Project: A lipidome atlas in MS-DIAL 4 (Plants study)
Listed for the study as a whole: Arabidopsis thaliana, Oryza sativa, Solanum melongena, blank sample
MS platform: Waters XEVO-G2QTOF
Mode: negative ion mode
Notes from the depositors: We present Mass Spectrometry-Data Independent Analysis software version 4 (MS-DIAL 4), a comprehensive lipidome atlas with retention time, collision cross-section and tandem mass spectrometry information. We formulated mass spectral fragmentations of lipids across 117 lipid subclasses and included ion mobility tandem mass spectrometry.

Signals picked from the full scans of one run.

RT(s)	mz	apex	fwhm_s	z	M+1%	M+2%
404	783.6844	7.9e2	7	-	-	-
404	772.6583	7.8e2	7	-	-	-
404	799.6753	5.9e2	9	1	67	-
404	774.6613	5.1e2	6	1	50	-
404	115.9217	3.1e2	4	-	-	-
404	953.6634	2.7e2	5	-	-	-
404	896.6669	7.6e2	6	-	-	-
404	799.6866	4.6e2	5	-	-	-
404	931.6951	3.7e2	8	-	-	-
405	939.6875	6.9e2	3	-	-	-
405	110.0340	2.8e2	6	-	-	-
405	1045.7613	4.3e2	5	-	-	-
405	156.9832	2.6e2	6	-	-	-
406	1129.7941	4.3e2	6	-	-	-
406	1075.7748	3.4e2	3	-	-	-
406	137.0086	2.9e2	4	-	-	-
406	245.9481	2.8e2	11	-	-	-
406	1119.7775	2.8e2	5	-	-	-
406	697.4744	4.8e2	5	-	-	-
406	930.7015	4.6e2	6	-	-	-
406	148.0528	3.9e2	1	-	-	-
406	915.7139	3.6e2	2	-	-	-
406	150.0676	3.0e2	5	-	-	-
406	1444.9342	7.0e2	7	-	-	-
406	929.6996	3.8e2	6	-	-	-
406	957.7299	3.7e2	6	-	-	-
406	142.8804	3.2e2	7	-	-	-
406	881.6860	2.9e2	7	-	-	-
406	1043.7603	2.9e2	3	1	46	-
406	130.0432	2.5e2	2	-	-	-
406	939.7011	6.9e2	1	-	-	-
406	1085.8065	3.2e2	6	-	-	-
406	1419.9248	2.8e2	1	-	-	-
407	903.6933	4.2e2	3	-	-	-
407	941.7293	3.0e2	2	-	-	-
407	940.7310	3.0e2	3	-	-	-
407	956.7364	6.2e2	3	-	-	-
407	124.0519	5.2e2	12	-	-	-
407	123.0578	2.6e2	2	-	-	-
407	144.8822	4.2e2	16	-	-	-
408	696.4678	4.5e2	6	-	-	-
408	849.6027	3.7e2	3	1	42	-
408	938.5316	3.3e2	4	-	-	-
408	672.4711	4.6e2	27	1	67	-
408	1130.8014	3.6e2	7	-	-	-
408	137.0355	2.8e2	12	-	-	-
408	622.5038	4.6e2	2	-	-	-
408	1419.9442	4.1e2	3	-	-	-
408	561.5154	3.3e2	2	-	-	-
408	1071.8084	2.5e2	2	-	-	-
408	672.4663	5.3e2	2	-	-	-
408	112.9844	3.0e2	2	-	-	-
408	945.7283	2.5e2	1	-	-	-
409	671.4758	7.8e2	2	-	-	-
409	848.5991	6.3e2	2	-	-	-
409	197.8088	6.2e2	4	-	-	-
409	195.8112	6.1e2	13	-	-	-
409	888.6934	5.0e2	1	-	-	-
409	1448.9497	3.2e2	3	-	-	-
409	257.8190	3.8e2	4	-	-	-
409	719.4823	7.6e2	2	-	-	-
409	187.9419	4.2e2	1	-	-	-
409	255.8200	3.7e2	2	-	-	-
409	110.0367	3.5e2	2	-	-	-
409	670.4501	3.3e2	3	-	-	-
409	134.0387	3.0e2	1	-	-	-
409	1543.9070	2.9e2	1	-	-	-
410	545.5005	6.5e2	2	-	-	-
410	106.0402	6.2e2	7	-	-	-
410	937.5409	4.3e2	2	-	-	-
410	951.5269	3.8e2	1	-	-	-
410	696.4524	3.7e2	2	-	-	-
410	190.8874	2.4e2	2	-	-	-
410	136.0505	4.0e2	4	-	-	-
410	957.7463	3.6e2	4	-	-	-
410	245.9498	3.4e2	2	-	-	-
410	160.8911	2.9e2	4	-	-	-
410	1467.9323	2.5e2	3	1	94	-
410	944.7201	4.2e2	7	-	-	-
410	870.6304	3.2e2	2	-	-	-
410	127.0521	3.0e2	2	-	-	-
410	199.8065	3.0e2	2	-	-	-
410	221.8454	2.5e2	4	-	-	-
410	485.2847	3.2e2	2	-	-	-
411	938.5464	4.7e2	5	-	-	-
411	595.4881	3.5e2	2	-	-	-
411	219.8500	3.0e2	2	-	-	-
411	1071.7962	2.9e2	2	-	-	-
411	915.7212	7.5e2	6	-	-	-
411	697.4714	3.7e2	3	-	-	-
411	669.4550	7.8e2	7	-	-	-
411	956.7237	5.0e2	7	-	-	-
411	889.7152	2.8e2	2	-	-	-
412	796.7085	3.2e2	4	-	-	-
412	903.6867	7.4e2	4	-	-	-
413	545.4991	4.3e2	2	-	-	-
413	905.6795	4.0e2	5	-	-	-
413	930.7111	4.0e2	5	1	61	-
413	1102.8015	2.7e2	6	-	-	-
414	1071.7744	6.9e2	3	-	-	-
414	1131.7742	5.8e2	3	-	-	-
414	888.6969	5.3e2	5	-	-	-
414	1097.7970	3.3e2	3	-	-	-
414	187.9408	5.4e2	6	-	-	-
414	904.6904	4.6e2	5	-	-	-
415	595.4986	4.0e2	5	-	-	-
415	127.0502	3.6e2	5	-	-	-
415	1039.8001	2.8e2	3	1	85	-
415	1101.8017	3.2e2	6	-	-	-
415	134.0366	2.9e2	3	-	-	-
415	767.6996	2.5e2	9	-	-	-
416	110.0365	4.0e2	4	-	-	-
416	322.7174	2.4e2	11	-	-	-
416	197.8101	6.8e2	6	-	-	-
416	123.0556	4.8e2	3	-	-	-
416	938.5443	3.9e2	6	-	-	-
416	257.8202	3.2e2	9	-	-	-
416	159.9761	5.6e2	2	-	-	-
417	697.4835	6.4e2	3	-	-	-
417	696.4775	5.2e2	2	-	-	-
418	123.0582	3.1e2	4	-	-	-
418	783.6858	2.8e2	6	-	-	-
418	767.6855	2.7e2	5	-	-	-
418	1052.7675	2.7e2	5	-	-	-
418	160.8946	2.6e2	6	-	-	-
418	1059.8110	7.9e2	8	-	-	-
418	766.6937	5.7e2	3	-	-	-
418	865.6205	5.2e2	4	1	31	-
418	938.5284	4.8e2	4	-	-	-
418	925.6063	4.2e2	3	1	57	-
418	670.4560	2.6e2	4	-	-	-
419	187.9453	4.3e2	4	-	-	-
419	698.4829	2.8e2	2	-	-	-
419	845.6985	2.5e2	2	-	-	-
419	249.9781	2.6e2	5	-	-	-
419	983.6163	2.4e2	3	-	-	-
420	180.8421	7.4e2	4	-	-	-
420	901.7072	5.2e2	3	-	-	-
420	162.8942	3.3e2	5	-	-	-
420	971.7553	4.9e2	7	-	-	-
420	148.0509	3.6e2	6	-	-	-
420	925.6225	2.5e2	2	-	-	-
420	766.6927	2.5e2	3	-	-	-
420	884.6999	6.2e2	4	-	-	-
420	669.4548	5.3e2	8	-	-	-
420	187.9420	4.3e2	3	-	-	-
420	219.8459	3.1e2	9	-	-	-
420	1047.8025	3.1e2	6	-	-	-
420	1468.9384	2.7e2	2	-	-	-
420	1443.9251	2.5e2	5	-	-	-
421	903.6953	3.8e2	6	-	-	-
422	901.7182	6.8e2	4	1	80	-
422	195.8136	5.3e2	3	-	-	-
422	134.0375	4.4e2	5	-	-	-
422	199.8078	3.8e2	6	-	-	-
422	110.0351	2.9e2	3	-	-	-
422	101.9336	5.1e2	7	-	-	-
422	1048.8227	2.8e2	5	-	-	-
422	164.0510	2.5e2	4	-	-	-
422	1421.9563	5.6e2	4	-	-	-
422	700.6305	3.7e2	2	-	-	-
423	150.0690	3.7e2	9	-	-	-
423	257.8191	3.6e2	6	-	-	-
423	670.4480	3.3e2	12	-	-	-
423	127.0511	2.4e2	12	-	-	-
423	672.4681	4.2e2	5	-	-	-
423	697.4737	4.1e2	4	-	-	-
424	904.6909	2.7e2	6	-	-	-
424	701.6368	2.4e2	5	-	-	-
424	645.5550	4.1e2	7	-	-	-
425	970.7515	6.2e2	7	-	-	-
425	187.9394	4.7e2	3	-	-	-
426	493.5003	6.5e2	4	-	-	-
426	1421.9322	6.2e2	4	-	-	-
427	136.0505	5.4e2	3	-	-	-
427	696.4730	3.8e2	5	-	-	-
427	641.5118	3.4e2	8	-	-	-
427	1086.8326	2.8e2	6	-	-	-
427	734.3669	2.8e2	3	-	-	-
427	917.7096	2.6e2	3	-	-	-
427	122.0348	2.5e2	10	-	-	-
427	1450.9732	2.5e2	6	-	-	-
427	257.8228	2.4e2	4	-	-	-
428	793.6187	6.2e2	4	-	-	-
428	643.5418	4.5e2	5	-	-	-
428	480.4908	5.6e2	3	-	-	-
428	1029.7653	5.1e2	3	-	-	-
428	144.9248	4.2e2	3	-	-	-
428	932.7037	3.9e2	3	-	-	-
428	736.3684	3.5e2	5	-	-	-
428	1028.7505	3.2e2	3	-	-	-
428	1106.7795	3.2e2	2	-	-	-
428	694.4481	2.6e2	20	-	-	-
429	897.7197	6.0e2	4	1	46	-
429	736.3604	4.7e2	5	1	49	-
429	1421.9599	4.1e2	4	-	-	-
429	669.5581	3.7e2	8	-	-	-
429	112.9994	3.2e2	4	-	-	-
429	187.9439	3.0e2	4	-	-	-
429	494.5102	3.0e2	8	-	-	-
